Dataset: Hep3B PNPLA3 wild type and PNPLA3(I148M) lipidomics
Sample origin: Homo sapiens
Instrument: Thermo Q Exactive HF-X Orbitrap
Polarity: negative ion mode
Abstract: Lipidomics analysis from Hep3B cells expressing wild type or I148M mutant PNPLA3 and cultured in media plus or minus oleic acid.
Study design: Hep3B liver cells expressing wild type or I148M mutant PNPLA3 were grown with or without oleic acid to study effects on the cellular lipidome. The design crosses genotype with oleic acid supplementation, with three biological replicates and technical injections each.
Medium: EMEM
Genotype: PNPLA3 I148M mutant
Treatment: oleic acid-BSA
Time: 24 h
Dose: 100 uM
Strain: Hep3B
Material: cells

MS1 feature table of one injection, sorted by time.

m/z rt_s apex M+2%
881.5338 736 5.8e4 -
486.9967 736 4.4e4 -
859.5893 736 1.3e5 -
407.1685 736 8.3e4 -
970.5013 736 7.6e4 -
596.5259 736 4.4e4 -
264.9345 736 4.3e4 -
902.5153 737 1.6e5 -
242.9433 737 1.6e5 -
233.9303 737 5.5e4 -
224.8799 737 4.4e4 -
825.6341 738 2.6e5 -
880.5319 738 1.2e5 -
329.0326 738 9.2e4 -
495.4784 738 7.8e4 -
964.4851 738 7.4e4 -
877.6442 738 6.2e4 -
684.5579 738 5.8e4 -
235.9258 739 3.6e5 -
439.4157 739 1.8e5 -
228.9054 739 7.7e4 -
232.9311 739 5.4e4 -
1410.8479 739 4.5e4 -
661.4820 739 4.5e4 -
316.9478 739 4.4e4 -
827.5793 740 2.5e5 -
299.9190 740 1.3e5 -
902.6044 740 1.2e5 -
860.5908 740 1.0e5 -
271.0160 740 9.0e4 -
310.9309 740 5.5e4 -
212.9788 741 3.0e5 -
226.9782 741 2.0e5 -
300.0965 741 7.6e4 -
304.9139 741 5.8e4 -
1233.7824 741 4.0e4 -
769.5735 742 1.1e5 -
990.5671 742 5.1e4 -
799.5500 743 3.9e5 -
812.5820 744 3.5e5 -
484.9998 744 9.1e4 -
227.0922 744 4.2e4 -
806.6686 744 4.0e4 -
698.5139 745 1.1e5 -
960.6629 745 7.7e4 -
329.2335 745 4.1e4 -
911.5730 745 1.7e5 -
724.5292 745 1.2e5 -
905.5576 745 1.1e5 -
226.9656 745 6.0e4 -
841.6263 745 4.9e4 -
910.5793 745 4.8e4 -
482.4662 745 4.4e4 -
762.5680 746 3.9e5 -
946.5805 746 1.3e5 -
527.4669 746 9.1e4 -
801.6137 747 3.6e5 -
914.5344 747 2.2e5 -
788.5822 747 1.8e5 -
1509.1593 748 4.1e5 46
481.4627 748 1.3e5 -
778.9662 749 4.0e5 -
784.9270 749 3.8e5 -
908.5216 749 3.6e5 -
1614.1636 749 2.8e5 -
717.5285 749 2.3e5 -
1606.1251 749 2.3e5 -
809.5931 752 4.0e5 -
918.5551 753 3.8e5 -
744.5937 753 2.9e5 -
1648.1389 753 2.9e5 -
201.4000 754 3.7e5 -
811.3104 755 3.6e5 -
935.5379 756 3.8e5 -
302.8282 756 3.2e5 -
858.5270 758 3.4e5 -
822.5630 760 3.6e5 -
302.8325 761 2.8e5 -
847.5836 762 3.0e5 -
207.8987 762 2.9e5 -
1684.1722 764 3.9e5 81
832.0506 764 3.7e5 -
914.5534 764 2.9e5 -
835.6061 764 2.5e5 -
207.9041 765 2.3e5 -
786.5251 765 2.3e5 -
1570.1008 767 2.2e5 -
824.6516 768 2.9e5 -
710.9693 768 2.5e5 -
1649.1578 768 2.1e5 -
716.8690 770 2.7e5 -
961.5527 770 2.5e5 -
846.4808 770 2.4e5 -
716.1679 771 2.6e5 -
212.9787 771 2.3e5 -
281.2490 772 2.6e5 -
826.5017 774 4.1e5 -
582.5293 775 4.0e5 -
302.8303 775 2.4e5 -
737.6716 776 3.0e5 -
311.1686 776 2.7e5 -
878.5130 777 2.5e5 -
649.5150 777 1.6e5 -
781.5622 777 1.9e5 -
749.4884 778 2.5e5 -
861.5460 779 2.3e5 -
818.5937 780 3.4e5 -
1532.0744 780 2.7e5 -
773.7744 781 3.0e5 -
747.6168 781 2.7e5 -
303.2328 781 2.4e5 -
731.6213 781 2.1e5 -
850.5009 782 2.8e5 -
1576.1350 782 2.7e5 108
761.3860 783 3.0e5 -
473.2823 783 2.1e5 -
913.5821 784 4.0e5 -
214.4074 784 3.9e5 -
767.9183 784 3.1e5 -
481.3324 784 2.2e5 -
214.4016 784 1.8e5 -
902.5158 785 3.6e5 -
1484.0697 785 2.9e5 -
701.5844 785 2.0e5 -
664.5147 786 3.3e5 -
1543.0961 786 2.4e5 -
784.5120 786 2.2e5 -
801.6112 786 2.1e5 -
710.6501 786 1.5e5 -
483.4422 786 1.0e5 -
649.5143 787 2.4e5 -
843.5386 788 2.2e5 -
425.4002 788 1.5e5 -
1580.1585 788 8.2e4 -
297.1622 788 6.5e4 -
826.5615 789 2.7e5 -
1327.8106 789 1.8e5 -
830.5003 789 1.5e5 -
900.5849 789 1.5e5 -
907.6278 789 8.2e4 -
578.5160 789 7.0e4 -
583.5314 789 6.5e4 -
1590.1685 790 1.5e5 44
248.9725 790 1.2e5 -
727.6476 790 9.6e4 -
581.1389 790 4.9e4 -
704.5236 791 2.1e5 -
830.6854 791 1.7e5 -
760.5150 791 1.6e5 -
828.5762 791 1.4e5 -
1617.1851 791 1.2e5 -
844.5395 791 1.2e5 -
874.5703 791 9.9e4 -
821.5663 791 8.6e4 -
823.6607 791 7.1e4 -
462.3224 791 4.2e4 -
764.5281 791 9.7e4 -
838.5981 791 9.6e4 -
866.5821 791 8.4e4 -
925.5987 791 7.6e4 -
878.5898 791 6.0e4 -
940.5510 792 1.2e5 -
440.4192 792 7.8e4 -
242.1760 792 5.3e4 -
935.5393 792 4.2e4 -
918.5556 792 4.0e4 -
771.5731 793 2.3e5 -
960.5512 793 1.3e5 -
967.5693 793 1.1e5 -
830.6644 793 9.9e4 -
817.5732 793 8.4e4 -
715.6130 793 6.3e4 -
711.5208 793 6.3e4 -
1028.5375 793 5.3e4 -
748.5704 793 5.3e4 -
736.6801 794 7.5e4 -
1504.1210 794 7.0e4 -
761.5171 794 6.7e4 -
1502.1175 795 1.3e5 -
946.5013 795 1.1e5 -
846.5480 795 8.2e4 -
847.5847 795 5.4e4 -
610.5415 795 4.9e4 -
924.5099 795 4.7e4 -
872.4980 796 3.0e5 18
966.5663 796 2.0e5 -
1486.0833 796 1.5e5 49
863.5652 796 1.5e5 -
742.9127 796 8.9e4 -
798.5282 796 8.7e4 -
1034.5540 796 6.6e4 -
219.8783 796 5.5e4 -
737.6734 796 5.1e4 -
1532.0792 796 5.0e4 -
243.1600 796 4.9e4 -
1141.8451 796 4.5e4 -
878.5141 797 3.1e5 -
1379.8418 797 3.1e5 34
853.6443 797 2.0e5 -
940.4854 797 1.2e5 -
1530.1379 797 1.1e5 -
751.5467 797 9.6e4 -
737.5817 797 8.2e4 -
736.5850 797 7.7e4 -
1076.8887 797 7.3e4 -
748.4717 797 6.8e4 -
1596.1172 797 6.4e4 -
1565.1545 797 5.4e4 -
248.9526 797 4.8e4 -
762.5998 798 1.7e5 -
826.5011 798 9.9e4 -
947.5065 798 6.4e4 -
765.5275 798 6.4e4 -
1192.7571 799 3.4e5 30
212.9788 800 3.2e5 -
915.5984 800 2.6e5 -
840.5748 800 1.6e5 -
794.6319 801 3.3e5 -
869.5620 801 1.3e5 -
901.5876 801 6.7e4 -
220.8772 801 6.2e4 -
1096.5244 801 4.6e4 -
1019.5385 801 4.6e4 -
850.5594 801 4.1e4 -
800.5619 802 9.4e4 -
843.5928 802 8.2e4 -
842.5907 802 8.0e4 -
686.5739 802 7.5e4 -
1025.5570 802 7.1e4 -
957.5694 803 3.0e5 18
863.6021 803 1.2e5 -
811.5795 803 1.0e5 -
650.5171 803 7.3e4 -
787.5332 803 5.8e4 -
1102.5412 803 4.2e4 -
777.6372 804 2.0e5 -
690.5304 804 1.3e5 -
859.5846 804 1.1e5 -
622.5419 804 1.0e5 -
719.5863 804 7.0e4 -
825.6346 804 6.5e4 -
215.1286 804 4.9e4 -
841.6255 804 4.1e4 -
829.5969 805 1.6e5 -
795.6358 805 1.2e5 -
1269.7499 805 7.2e4 -
1345.7978 805 5.2e4 -
227.0923 805 4.6e4 -
667.5139 805 4.2e4 -
862.5976 806 2.3e5 -
842.5327 806 1.8e5 -
827.5939 806 1.7e5 -
873.6695 806 9.1e4 -
822.5276 806 8.1e4 -
868.6081 806 5.4e4 -
910.5196 806 4.7e4 -
657.4753 806 4.5e4 -
803.6280 808 9.1e4 -
297.1530 808 6.2e4 -
1218.7339 808 5.4e4 -
1104.7423 808 4.1e4 -
1353.8255 809 2.4e5 42
1008.5391 809 5.1e4 -
1454.8744 810 5.8e4 -
1166.7439 810 4.8e4 -
1030.7050 811 2.7e5 21
848.5438 811 6.3e4 -
904.6201 812 2.9e5 -
786.6103 812 6.6e4 -
723.4862 812 6.3e4 -
704.5238 813 2.4e5 -
655.4969 813 9.9e4 -
906.6231 815 1.5e5 -
860.5608 815 1.1e5 -
1192.7184 815 7.7e4 -
1078.7261 815 6.0e4 -
378.9184 815 5.0e4 -
928.5519 815 4.2e4 -
674.5135 816 1.5e5 -
954.5683 816 1.1e5 -
877.5808 816 8.5e4 -
1022.5537 816 5.0e4 -
948.5505 817 6.3e4 -
207.0884 817 5.8e4 -
763.5699 818 3.1e5 -
915.5980 818 3.0e5 16
1066.6728 818 2.2e5 27
841.6480 818 1.9e5 -
862.5582 818 1.5e5 -
912.5958 818 1.4e5 -
1251.7934 818 1.4e5 -
874.6089 818 2.9e5 15
824.5425 818 1.9e5 -
860.5466 818 1.4e5 -
610.5419 818 1.3e5 -
941.6124 818 8.1e4 -
678.5303 818 5.4e4 -
951.6161 818 4.4e4 -
1554.1465 818 4.3e4 -
568.5314 819 1.9e5 -
687.5215 819 1.3e5 -
852.5150 819 9.3e4 -
1244.7500 819 8.2e4 -
768.9388 819 5.9e4 -
1040.5041 819 4.1e4 -
798.5277 820 3.9e5 9
1464.8944 820 2.4e5 39
214.4017 820 9.7e4 -
774.8041 820 7.1e4 -
1500.1018 820 5.8e4 -
455.4107 820 5.7e4 -
784.5858 820 4.1e4 -
904.5311 821 2.9e5 18
924.5947 821 1.3e5 -
1538.1161 821 1.3e5 -
866.5167 821 1.1e5 -
966.5016 821 8.8e4 -
762.3824 821 7.9e4 -
973.5216 821 7.1e4 -
748.6180 821 5.7e4 -
892.5314 821 5.7e4 -
950.6093 821 5.6e4 -
712.5894 821 5.1e4 -
1529.1332 821 4.3e4 -
826.5158 821 4.2e4 -
886.5809 822 3.6e5 21
898.5148 822 2.0e5 21
1542.1466 822 6.3e4 -
950.5244 822 5.3e4 -
1034.4877 822 5.1e4 -
1130.7551 823 7.2e4 -
439.4157 824 2.5e5 -
972.5183 824 9.3e4 -
843.6489 824 5.4e4 -
1004.6899 824 5.0e4 -
789.5849 825 2.2e5 -
411.3843 825 7.6e4 -
808.5768 825 5.9e4 -
313.2385 825 4.8e4 -
277.1446 825 4.6e4 -
299.2592 825 4.5e4 -
992.5824 825 4.2e4 -
551.5412 825 4.1e4 -
409.3113 825 4.1e4 -
556.5014 825 4.0e4 -
713.5378 826 7.9e4 -
611.4891 826 7.4e4 -
940.5514 826 5.2e4 -
239.0923 826 5.2e4 -
989.6980 826 4.2e4 -
271.2281 826 4.2e4 -
761.6051 826 4.0e4 -
499.4356 826 1.1e5 -
523.5096 826 7.7e4 -
1253.7561 826 6.3e4 -
496.4818 826 5.5e4 -
637.5054 827 3.9e5 -
681.5120 827 1.8e5 -
1367.8405 827 9.3e4 39
264.9344 827 8.6e4 -
236.1052 827 8.0e4 -
555.4981 827 7.5e4 -
221.1544 827 6.6e4 -
537.5252 827 6.0e4 -
903.5990 827 5.5e4 -
485.4199 827 4.0e4 -
815.6333 828 7.7e4 -
1329.8049 828 5.2e4 -
749.4994 829 1.0e5 -
988.6927 829 6.8e4 -
886.5207 829 5.2e4 -
1133.7041 830 4.4e4 -
818.5352 831 1.3e5 -
1180.7575 831 9.4e4 -
1399.8680 831 6.2e4 -
816.6345 831 6.1e4 -
956.6125 832 7.6e4 -
650.5173 832 5.5e4 -
703.5480 832 4.5e4 -
848.5428 833 1.6e5 27
594.5472 833 1.3e5 -
1480.8892 833 1.0e5 51
838.5974 834 2.2e5 -
666.5100 834 8.0e4 -
1248.3107 834 6.4e4 68
916.5309 834 6.3e4 -
662.5342 834 5.8e4 -
891.6819 834 5.7e4 -
1104.7444 834 5.0e4 -
1082.6972 834 4.5e4 -
1438.8787 834 2.7e5 51
1176.7626 834 2.1e5 -
962.6790 834 1.5e5 22
868.6062 834 1.1e5 -
1247.3080 834 4.9e4 -
595.3255 834 4.2e4 -
600.5132 835 3.9e5 33
627.5322 835 3.0e5 8
840.5750 835 2.1e5 18
636.5585 835 1.8e5 -
